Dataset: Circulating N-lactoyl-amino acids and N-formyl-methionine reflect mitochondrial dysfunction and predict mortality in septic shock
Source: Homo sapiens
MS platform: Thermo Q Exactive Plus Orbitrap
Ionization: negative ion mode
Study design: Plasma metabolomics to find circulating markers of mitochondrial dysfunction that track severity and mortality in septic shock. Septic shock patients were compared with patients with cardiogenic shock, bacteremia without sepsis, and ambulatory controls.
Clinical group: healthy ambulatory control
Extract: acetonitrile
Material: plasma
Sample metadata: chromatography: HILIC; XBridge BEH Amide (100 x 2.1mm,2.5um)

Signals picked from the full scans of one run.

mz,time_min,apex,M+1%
347.119,1.46,2.0e7,17
426.079,1.46,1.3e7,20
224.062,1.46,7.9e6,19
188.002,1.46,5.8e6,8
262.066,1.46,4.0e6,11
144.045,1.46,2.2e6,11
197.155,1.46,2.1e6,13
665.185,1.46,1.6e6,39
297.244,1.46,8.9e5,18
635.125,1.47,2.3e7,37
639.119,1.47,2.6e6,37
70.572,1.47,1.0e6,-
73.030,1.47,1.0e6,-
231.022,1.49,2.0e8,14
317.059,1.49,1.9e8,18
115.040,1.49,8.4e6,7
864.576,1.49,1.7e6,49
142.051,1.49,1.2e6,-
171.139,1.51,7.8e6,12
840.576,1.51,4.8e6,48
421.224,1.51,1.9e6,25
866.591,1.51,1.1e6,43
868.607,1.51,9.6e5,52
293.176,1.53,6.2e6,21
842.590,1.53,2.1e6,48
611.242,1.53,1.8e6,40
157.087,1.53,1.3e6,10
169.123,1.55,2.3e6,9
162.056,1.55,1.9e6,9
844.607,1.55,1.5e6,52
816.577,1.57,7.1e6,49
157.123,1.57,4.2e6,8
799.561,1.57,9.9e5,44
167.035,1.59,3.0e6,7
246.075,1.59,2.1e6,20
279.614,1.59,9.9e5,33
319.074,1.61,1.3e7,18
124.991,1.61,1.1e7,2
143.108,1.61,1.1e7,8
165.092,1.61,6.2e6,11
363.114,1.61,2.7e6,17
187.134,1.61,1.6e6,10
96.960,1.61,1.5e6,-
107.050,1.61,1.4e6,-
101.025,1.61,1.2e6,-
185.118,1.61,1.1e6,-
427.085,1.61,1.1e6,19
151.040,1.61,1.1e6,7
213.150,1.61,1.0e6,11
109.041,1.63,1.7e6,-
233.038,1.63,1.4e6,13
498.290,1.63,1.0e6,27
202.051,1.63,8.9e5,-
129.056,1.65,1.5e8,7
101.061,1.65,4.7e6,7
182.046,1.65,1.5e6,9
113.024,1.65,1.1e6,7
582.378,1.69,3.9e6,30
493.091,1.69,2.3e6,24
175.025,1.69,2.3e6,7
602.347,1.69,1.5e6,34
129.051,1.69,9.6e5,-
578.347,1.71,9.3e6,30
425.069,1.71,5.4e6,21
580.363,1.71,4.8e6,33
254.623,1.71,1.7e6,26
561.331,1.71,1.4e6,35
554.347,1.73,2.6e7,30
537.331,1.73,4.1e6,27
557.321,1.73,1.5e6,30
500.279,1.73,1.5e6,31
480.309,1.73,1.1e6,27
624.388,1.73,9.5e5,34
255.631,1.75,1.3e6,28
552.331,1.75,1.0e6,32
476.278,1.79,2.3e6,25
146.966,1.80,1.1e6,-
87.009,1.82,3.7e6,3
179.058,1.82,2.5e6,7
209.082,1.84,9.2e6,12
90.019,1.84,2.0e6,-
114.020,1.84,9.9e5,5
116.043,1.86,9.1e5,-
87.009,1.88,3.2e6,4
493.091,1.90,1.1e6,30
222.992,1.92,9.4e5,6
115.040,1.94,2.5e7,6
254.982,1.94,1.1e6,7
115.076,2.00,1.9e6,6
78.919,2.04,2.2e6,-
165.056,2.04,2.2e6,10
391.286,2.04,1.2e6,28
142.917,2.10,1.1e6,-
80.917,2.12,1.0e7,-
140.919,2.14,1.2e6,-
80.917,2.16,1.0e7,-
78.919,2.16,8.8e6,-
328.994,2.18,5.1e7,14
121.030,2.18,1.9e6,8
101.025,2.20,3.6e6,-
